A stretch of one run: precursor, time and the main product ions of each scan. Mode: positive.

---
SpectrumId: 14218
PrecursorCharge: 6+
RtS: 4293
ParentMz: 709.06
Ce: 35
x: [692.431,761.609,764.290,776.268,781.221,781.872,786.616,794.915,795.682,798.376,801.276,802.081,951.927,976.609,1001.243,1973.669,1981.809,1999.672]
intensity: [619,629,416,501,817,482,336,428,999,408,331,571,569,811,357,655,322,553]

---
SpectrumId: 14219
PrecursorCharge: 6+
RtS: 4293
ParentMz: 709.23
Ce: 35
x: [692.313,761.739,764.592,781.831,795.716,801.559,828.059,951.875,976.676,1001.203,1936.283,1939.292,1969.233,1981.347,1986.414,1989.379,1990.513,1995.160]
intensity: [371,413,319,429,582,874,363,417,831,351,799,334,451,327,470,999,446,869]

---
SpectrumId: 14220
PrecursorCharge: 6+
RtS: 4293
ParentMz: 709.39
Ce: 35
x: [761.570,795.720,798.417,976.705,1928.333,1934.073,1940.742,1957.549,1970.457,1976.775,1978.064,1979.146,1980.258,1984.694,1985.743,1987.341,1988.929,1998.484]
intensity: [290,272,293,318,284,350,315,280,620,460,386,276,568,326,428,999,330,417]

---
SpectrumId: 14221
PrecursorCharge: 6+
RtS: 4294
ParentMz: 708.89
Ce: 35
x: [692.175,761.587,781.144,781.775,794.996,795.623,801.804,976.626,1001.278,1932.345,1947.805,1977.982,1980.459,1983.608,1985.576,1994.164,1994.819,1996.184]
intensity: [294,334,539,255,262,310,473,290,261,477,805,639,793,999,309,300,251,278]

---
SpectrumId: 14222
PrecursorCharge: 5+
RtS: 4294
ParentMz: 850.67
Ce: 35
x: [830.650,951.615,976.595,1001.406,1002.456,1892.257,1913.947,1914.855,1931.533,1937.714,1963.593,1971.246,1972.074,1977.971,1983.892,1986.194,1989.830,1999.540]
intensity: [196,373,943,999,259,159,405,443,192,165,231,473,187,612,668,495,366,415]

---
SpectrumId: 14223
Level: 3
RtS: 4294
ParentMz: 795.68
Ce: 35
x: [283.707,423.852,533.513,557.328,670.928,694.456,710.565,715.105,716.108,751.590,753.631,755.856,771.192,776.357,782.026]
intensity: [46,169,213,416,599,211,311,94,298,701,51,356,516,213,999]

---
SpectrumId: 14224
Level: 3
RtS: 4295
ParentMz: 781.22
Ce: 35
x: [371.086,537.582,621.790,703.563,709.794,711.246,733.623,755.514,758.348,770.711]
intensity: [112,124,42,779,290,139,506,999,105,650]

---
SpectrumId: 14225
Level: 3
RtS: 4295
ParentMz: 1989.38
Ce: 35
x: [1911.576,1937.729,1942.899,1945.857,1947.645,1951.595,1954.179,1955.396,1956.782,1971.354,1972.927,1974.017,1978.810,1980.543,1982.166,1983.691,1985.824,1986.519]
intensity: [153,185,62,263,57,58,53,78,102,115,259,108,83,695,154,146,999,90]

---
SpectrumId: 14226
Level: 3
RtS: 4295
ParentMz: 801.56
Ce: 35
x: [376.237,391.055,547.898,675.377,740.853,742.141,752.619,775.452,781.699,791.372,797.216]
intensity: [262,284,105,143,826,103,891,999,365,802,374]

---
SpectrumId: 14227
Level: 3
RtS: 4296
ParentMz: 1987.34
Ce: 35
x: [1840.427,1856.321,1898.433,1911.770,1919.487,1925.451,1932.823,1938.625,1945.722,1946.363,1951.385,1956.701,1961.097,1963.248,1967.172,1972.745,1977.938,1979.655]
intensity: [75,45,206,109,85,123,999,74,45,77,114,157,98,49,60,445,249,170]

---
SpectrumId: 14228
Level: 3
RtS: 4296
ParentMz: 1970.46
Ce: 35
x: [1845.708,1849.326,1885.625,1892.601,1894.520,1909.295,1913.948,1915.123,1930.017,1933.284,1936.406,1938.732,1948.659,1961.224,1962.955,1964.198,1966.435,1967.308]
intensity: [55,999,116,74,54,311,140,93,208,66,390,160,328,60,245,47,66,162]

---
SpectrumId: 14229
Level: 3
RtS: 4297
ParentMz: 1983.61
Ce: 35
x: [1811.195,1898.070,1907.612,1920.945,1921.864,1929.817,1940.230,1944.371,1947.747,1951.429,1957.024,1961.402,1967.553,1970.346,1971.781,1973.695,1978.474,1980.499]
intensity: [47,46,42,198,102,121,49,79,954,167,52,999,46,43,56,417,70,248]

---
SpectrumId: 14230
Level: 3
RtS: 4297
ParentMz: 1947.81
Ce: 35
x: [1779.854,1847.012,1869.246,1878.680,1907.615,1910.617,1911.679,1919.119,1920.514,1928.615,1933.122,1934.473,1937.698,1939.906,1940.627,1944.162,1944.963,1945.943]
intensity: [67,999,139,256,293,68,279,277,84,169,61,196,224,660,62,168,209,279]

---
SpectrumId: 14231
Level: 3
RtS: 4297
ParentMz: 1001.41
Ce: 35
x: [282.965,531.635,683.496,774.915,826.224,881.990,886.080,900.800,901.516,905.260,907.742,908.378,933.648,940.485,943.445,944.292,972.130,988.585]
intensity: [169,361,223,166,286,359,261,446,152,999,564,346,181,761,197,500,690,450]

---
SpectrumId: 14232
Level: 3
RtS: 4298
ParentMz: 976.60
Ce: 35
x: [549.782,733.544,890.884,898.576,941.253,950.547,962.869]
intensity: [409,78,970,965,221,352,999]

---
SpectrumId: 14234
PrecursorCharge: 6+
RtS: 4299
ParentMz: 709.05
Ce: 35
x: [692.419,725.811,747.585,776.092,781.287,793.065,795.778,798.240,801.962,977.187,1001.410,1855.082,1914.796,1931.717,1954.140,1980.418,1986.643,1988.540]
intensity: [265,211,266,399,591,212,999,371,644,202,305,260,217,532,441,447,273,603]

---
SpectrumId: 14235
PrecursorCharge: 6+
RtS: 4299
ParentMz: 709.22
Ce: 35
x: [692.468,761.696,781.523,794.855,795.751,797.968,801.310,802.113,827.918,915.171,951.911,976.499,1001.346,1960.818,1975.972,1985.018,1986.621,1993.028]
intensity: [492,382,736,239,999,338,339,534,220,218,261,823,295,409,560,419,765,328]

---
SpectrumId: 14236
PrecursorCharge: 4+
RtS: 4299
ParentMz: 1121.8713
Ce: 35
x: [1844.120,1857.011,1904.744,1917.213,1920.985,1923.155,1926.639,1935.604,1937.253,1943.007,1952.603,1968.580,1976.569,1982.341,1983.725,1991.711,1992.803,1999.754]
intensity: [619,386,482,355,809,334,999,648,390,418,928,508,486,318,874,384,796,353]

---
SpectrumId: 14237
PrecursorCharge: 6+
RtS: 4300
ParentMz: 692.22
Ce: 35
x: [629.976,651.539,670.993,673.570,722.772,747.529,755.821,761.563,778.252,781.762,808.279,1901.021,1903.777,1909.075,1947.852,1961.730,1986.036,1993.867]
intensity: [155,215,146,192,143,147,299,158,645,999,384,173,660,162,165,167,299,146]

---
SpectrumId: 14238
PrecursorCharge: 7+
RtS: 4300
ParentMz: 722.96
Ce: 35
x: [689.109,691.396,696.610,708.755,781.086,797.928,802.083,803.717,809.569,812.159,812.775,942.736,1890.133,1916.807,1970.185,1974.460,1983.011,1985.797]
intensity: [291,455,294,188,393,494,191,326,293,472,776,317,999,510,181,651,391,243]

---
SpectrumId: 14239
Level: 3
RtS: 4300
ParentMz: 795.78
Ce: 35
x: [254.109,402.333,459.350,715.928,754.232,758.112,772.782]
intensity: [277,115,408,507,999,398,305]

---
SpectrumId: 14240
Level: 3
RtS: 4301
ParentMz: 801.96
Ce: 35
x: [513.640,710.019,750.161,778.140,778.958,792.382]
intensity: [240,369,999,577,102,350]

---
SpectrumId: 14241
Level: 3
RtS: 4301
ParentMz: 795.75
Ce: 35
x: [372.216,557.192,625.334,671.050,693.659,715.496,756.047,761.145,764.218,764.928,779.111,780.835,782.577,784.870]
intensity: [41,162,250,123,60,73,751,999,803,53,356,209,291,493]

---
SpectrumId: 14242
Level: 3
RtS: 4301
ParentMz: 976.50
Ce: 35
x: [587.387,671.481,681.545,775.964,791.515,828.050,847.505,853.868,882.120,943.935,948.413,952.739,962.698,965.179]
intensity: [246,303,237,310,129,421,369,231,336,999,188,751,57,642]

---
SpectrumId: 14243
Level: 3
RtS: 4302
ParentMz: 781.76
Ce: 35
x: [506.210,532.783,574.696,643.605,692.542,702.394,721.884,743.459,761.995,766.578]
intensity: [87,513,64,57,184,371,320,492,999,137]

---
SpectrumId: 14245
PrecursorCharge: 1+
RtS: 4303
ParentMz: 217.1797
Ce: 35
x: [103.925,129.151,130.889,155.156,157.140,159.125,171.022,173.092,174.937,199.035]
intensity: [28,28,23,72,20,44,79,61,32,999]

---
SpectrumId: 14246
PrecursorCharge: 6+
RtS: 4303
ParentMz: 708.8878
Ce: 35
x: [692.105,761.592,776.009,781.283,782.010,794.694,795.714,798.167,798.872,801.818,976.433,977.194,1001.363,1959.456,1984.413,1985.495,1991.979,1996.320]
intensity: [299,184,354,619,234,228,602,230,235,547,219,285,199,222,371,891,999,189]

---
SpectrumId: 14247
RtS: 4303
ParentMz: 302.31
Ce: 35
x: [284.327]
intensity: [999]

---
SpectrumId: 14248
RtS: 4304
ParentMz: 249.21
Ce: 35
x: [100.937,116.939,172.965,174.927,190.930,231.109]
intensity: [44,54,999,63,25,126]

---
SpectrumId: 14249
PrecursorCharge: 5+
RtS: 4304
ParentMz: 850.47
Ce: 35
x: [781.396,827.683,830.427,919.562,976.588,1001.243,1002.036,1922.570,1935.515,1952.035,1958.603,1966.620,1972.802,1981.121,1988.922,1991.222,1994.832,1998.530]
intensity: [177,175,191,158,999,749,332,519,392,197,769,346,336,294,351,353,168,161]

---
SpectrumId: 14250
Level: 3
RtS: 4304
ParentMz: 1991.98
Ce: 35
x: [1806.480,1840.827,1868.901,1878.243,1883.710,1893.311,1901.315,1920.161,1938.540,1957.110,1968.375,1971.288,1973.459,1974.708,1976.625,1980.271,1982.747,1989.883]
intensity: [31,36,34,616,64,35,31,36,38,59,92,87,999,37,75,151,40,403]

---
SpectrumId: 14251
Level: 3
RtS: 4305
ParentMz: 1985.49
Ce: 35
x: [1881.419,1892.648,1901.819,1916.914,1921.484,1922.888,1933.859,1935.137,1940.943,1944.853,1949.126,1952.813,1956.340,1967.804,1973.728,1975.811,1981.996,1983.110]
intensity: [534,699,371,352,221,179,150,243,401,155,159,119,167,255,182,507,999,393]

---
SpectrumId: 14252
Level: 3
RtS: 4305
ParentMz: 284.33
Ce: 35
x: [95.051,96.917,109.094,123.042,125.030,151.015,174.983,199.237,212.143,224.901,228.120,240.313,243.053,249.379,254.404,266.318,266.977]
intensity: [130,70,155,107,54,53,28,27,22,58,22,49,55,74,651,999,52]

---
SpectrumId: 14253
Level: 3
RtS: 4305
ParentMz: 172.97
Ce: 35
x: [58.011,58.872,114.801,116.838]
intensity: [83,402,340,999]

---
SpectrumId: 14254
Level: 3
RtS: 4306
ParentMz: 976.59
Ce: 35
x: [648.545,693.619,772.329,778.930,828.042,883.310,907.765,930.646,939.804,941.192,941.961,951.806]
intensity: [142,135,57,811,251,997,751,803,999,723,119,841]

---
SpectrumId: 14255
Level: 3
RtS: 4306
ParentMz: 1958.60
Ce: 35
x: [1804.925,1830.631,1878.548,1904.355,1910.481,1913.403,1915.718,1926.336,1927.043,1932.377,1936.761,1939.210,1940.036,1941.592,1943.340,1948.684,1949.745,1951.066]
intensity: [74,115,65,126,905,318,100,246,63,154,999,222,85,179,74,204,73,113]

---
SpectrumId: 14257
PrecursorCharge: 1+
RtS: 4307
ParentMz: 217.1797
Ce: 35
x: [126.849,154.944,181.128,188.983,199.058,199.900]
intensity: [27,69,63,32,999,66]

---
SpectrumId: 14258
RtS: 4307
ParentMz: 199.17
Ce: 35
x: [114.921,142.999,163.090,181.066]
intensity: [27,34,219,999]

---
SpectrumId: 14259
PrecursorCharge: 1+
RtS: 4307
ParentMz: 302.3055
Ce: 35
x: [284.284]
intensity: [999]

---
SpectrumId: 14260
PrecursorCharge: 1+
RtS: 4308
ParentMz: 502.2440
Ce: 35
x: [265.247,281.164,354.974,358.304,361.273,374.991,387.054,389.012,403.317,407.083,458.485,483.486,485.209]
intensity: [51,103,31,75,94,65,999,23,70,37,22,56,268]

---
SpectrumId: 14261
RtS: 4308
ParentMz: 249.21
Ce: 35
x: [100.899,114.887,116.951,172.889,174.948,230.967]
intensity: [40,272,90,999,54,114]

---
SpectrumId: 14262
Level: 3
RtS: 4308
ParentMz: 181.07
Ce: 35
x: [80.957,106.994,109.089,134.956,137.061,153.229,163.160]
intensity: [25,24,46,45,30,24,999]

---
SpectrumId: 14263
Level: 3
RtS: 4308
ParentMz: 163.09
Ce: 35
x: [80.803,92.995,94.947,106.955,121.048,135.031,141.737]
intensity: [458,129,128,848,394,999,84]

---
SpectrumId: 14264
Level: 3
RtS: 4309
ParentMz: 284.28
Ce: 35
x: [95.102,97.140,109.032,123.006,137.040,153.052,165.153,193.245,240.120,243.147,249.307,254.403,266.309,267.324]
intensity: [74,24,73,58,75,28,36,32,38,26,32,585,999,88]

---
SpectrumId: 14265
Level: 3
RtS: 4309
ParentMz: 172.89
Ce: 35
x: [58.949,115.080,116.941]
intensity: [84,80,999]

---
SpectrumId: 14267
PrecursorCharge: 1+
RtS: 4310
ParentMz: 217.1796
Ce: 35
x: [172.910,199.023]
intensity: [38,999]

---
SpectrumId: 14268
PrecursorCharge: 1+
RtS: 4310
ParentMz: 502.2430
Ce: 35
x: [262.982,281.152,353.365,369.118,374.147,387.203,406.057,453.241,459.235,460.952,465.855,484.007,484.672]
intensity: [22,62,35,58,27,999,79,28,60,36,23,88,28]

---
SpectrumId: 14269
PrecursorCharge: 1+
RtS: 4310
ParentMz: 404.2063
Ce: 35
x: [337.146,355.161,369.297,387.020]
intensity: [51,111,28,999]

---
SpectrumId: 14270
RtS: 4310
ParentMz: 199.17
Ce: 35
x: [114.889,143.032,163.029,181.077]
intensity: [21,36,200,999]

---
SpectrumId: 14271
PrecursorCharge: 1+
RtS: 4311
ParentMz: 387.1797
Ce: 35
x: [118.934,126.933,144.880,202.877,233.097,244.895,256.710,263.039,265.049,274.992,281.109,299.224,326.085,327.360,346.291,351.305,369.034,370.833]
intensity: [136,116,67,80,207,84,43,530,394,30,999,102,30,34,44,37,457,52]

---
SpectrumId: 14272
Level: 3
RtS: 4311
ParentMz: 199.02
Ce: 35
x: [123.073,133.899,149.095,153.080,169.141,181.129]
intensity: [154,300,225,72,215,999]

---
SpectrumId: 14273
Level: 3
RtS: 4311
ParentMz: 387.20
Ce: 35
x: [118.967,144.361,214.680,232.979,263.078,265.233,280.833,283.350]
intensity: [345,185,100,196,999,182,653,102]

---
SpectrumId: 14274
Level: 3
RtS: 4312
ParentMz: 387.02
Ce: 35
x: [127.285,144.988,173.250,188.168,202.889,214.793,222.965,233.046,244.936,263.040,265.298,281.184,312.105,333.289,344.134,351.214,369.099]
intensity: [84,185,48,67,35,89,92,316,167,999,119,744,47,93,81,45,228]

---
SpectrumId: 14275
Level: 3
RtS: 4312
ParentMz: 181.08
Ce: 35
x: [80.934,96.998,107.013,109.011,121.052,122.993,125.013,163.082]
intensity: [28,24,41,44,23,44,29,999]

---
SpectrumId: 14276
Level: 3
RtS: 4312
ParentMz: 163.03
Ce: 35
x: [71.079,80.985,82.961,93.040,94.935,107.072,120.981,135.113]
intensity: [20,174,131,60,44,999,777,578]

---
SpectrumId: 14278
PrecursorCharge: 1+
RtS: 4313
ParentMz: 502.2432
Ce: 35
x: [280.946,361.843,369.227,387.046,388.697,397.932,463.008,466.154,484.342,488.023]
intensity: [47,21,89,999,42,45,28,24,28,24]

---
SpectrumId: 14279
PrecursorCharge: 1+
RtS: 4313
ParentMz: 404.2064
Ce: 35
x: [355.265,387.048]
intensity: [66,999]

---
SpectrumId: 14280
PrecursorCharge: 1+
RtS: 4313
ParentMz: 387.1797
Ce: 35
x: [118.991,126.930,137.009,145.048,203.138,233.081,245.108,263.042,265.087,280.996,297.018,341.318,359.356,369.096,370.261]
intensity: [85,184,25,145,40,169,103,628,210,999,29,47,20,437,34]

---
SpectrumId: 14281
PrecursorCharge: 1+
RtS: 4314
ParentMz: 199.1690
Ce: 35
x: [163.121,181.158]
intensity: [230,999]

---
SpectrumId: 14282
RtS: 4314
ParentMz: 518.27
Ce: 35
x: [263.062,267.069,281.139,369.213,387.190]
intensity: [31,23,85,70,999]

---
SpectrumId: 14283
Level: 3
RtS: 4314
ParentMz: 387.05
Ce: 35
x: [119.397,136.878,145.048,170.575,198.923,202.426,203.113,233.522,244.941,263.013,265.353,281.217,369.240,371.431]
intensity: [213,74,445,181,251,75,214,137,335,384,755,999,95,117]

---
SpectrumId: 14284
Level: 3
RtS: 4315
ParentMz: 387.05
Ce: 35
x: [127.034,137.010,142.997,145.063,163.550,172.880,187.224,202.995,233.002,245.133,263.008,265.046,281.047,283.167,343.292,358.250,368.654,369.359]
intensity: [332,142,94,58,180,81,85,193,231,156,990,669,999,354,64,134,116,110]

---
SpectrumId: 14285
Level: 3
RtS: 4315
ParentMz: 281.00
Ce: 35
x: [96.901,109.083,119.045,126.717,144.867,214.615,232.919,244.681,245.301,263.081]
intensity: [222,107,185,83,172,59,196,29,35,999]

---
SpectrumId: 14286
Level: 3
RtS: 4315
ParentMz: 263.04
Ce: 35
x: [118.854,126.868,136.960,233.188,244.981]
intensity: [224,329,183,444,999]

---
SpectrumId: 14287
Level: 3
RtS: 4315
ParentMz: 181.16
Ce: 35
x: [81.029,95.031,97.000,106.915,109.026,121.086,134.949,139.087,163.166]
intensity: [23,24,30,41,32,41,38,26,999]

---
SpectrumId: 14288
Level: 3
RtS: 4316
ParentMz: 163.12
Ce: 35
x: [68.988,80.987,91.038,92.932,94.810,97.084,107.045,109.123,121.007,135.078]
intensity: [24,240,24,234,279,52,999,22,620,807]

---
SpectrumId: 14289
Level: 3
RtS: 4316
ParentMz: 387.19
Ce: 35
x: [119.041,126.935,144.998,214.552,232.989,245.080,263.032,265.257,281.162,312.610,341.102,369.049]
intensity: [97,212,180,45,78,99,659,263,999,57,23,148]

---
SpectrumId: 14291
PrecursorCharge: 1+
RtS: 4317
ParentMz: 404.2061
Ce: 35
x: [387.038]
intensity: [999]

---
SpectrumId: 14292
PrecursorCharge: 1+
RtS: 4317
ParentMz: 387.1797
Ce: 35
x: [118.996,126.981,137.079,144.980,172.938,202.888,223.257,233.108,245.006,262.958,265.112,281.098,327.290,341.305,369.298]
intensity: [128,222,21,107,26,40,24,183,169,620,298,999,30,72,194]

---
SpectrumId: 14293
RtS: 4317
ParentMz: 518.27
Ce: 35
x: [267.131,281.121,387.150]
intensity: [39,35,999]

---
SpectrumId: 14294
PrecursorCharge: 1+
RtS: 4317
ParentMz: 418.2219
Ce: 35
x: [267.098,281.096,369.272,387.133]
intensity: [56,63,76,999]

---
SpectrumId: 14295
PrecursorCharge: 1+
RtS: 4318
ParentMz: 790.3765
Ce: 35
x: [275.270,369.385,614.717,624.501,627.624,648.528,649.741,668.691,673.286,712.367,735.492,746.283,752.579,754.548,756.159,779.624,781.048,781.656]
intensity: [104,119,182,298,174,219,432,275,244,141,409,712,726,124,332,999,767,241]

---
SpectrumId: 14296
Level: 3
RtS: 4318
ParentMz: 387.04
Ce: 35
x: [119.061,126.968,136.897,144.602,161.172,185.157,203.244,232.965,245.249,256.068,263.051,265.111,281.133,368.197,369.152]
intensity: [226,192,65,121,29,28,24,299,116,63,552,307,999,25,129]

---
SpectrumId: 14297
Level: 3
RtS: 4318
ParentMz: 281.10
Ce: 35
x: [84.914,96.911,118.941,126.862,144.935,190.909,202.874,214.747,221.308,263.039]
intensity: [28,60,648,103,246,30,97,75,36,999]

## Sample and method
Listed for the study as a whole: food metagenome, blank sample
MS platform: LTQ-FT (Thermo Fisher Scientific)
This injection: organism: food metagenome; food: Cheese (Parmesan)
Data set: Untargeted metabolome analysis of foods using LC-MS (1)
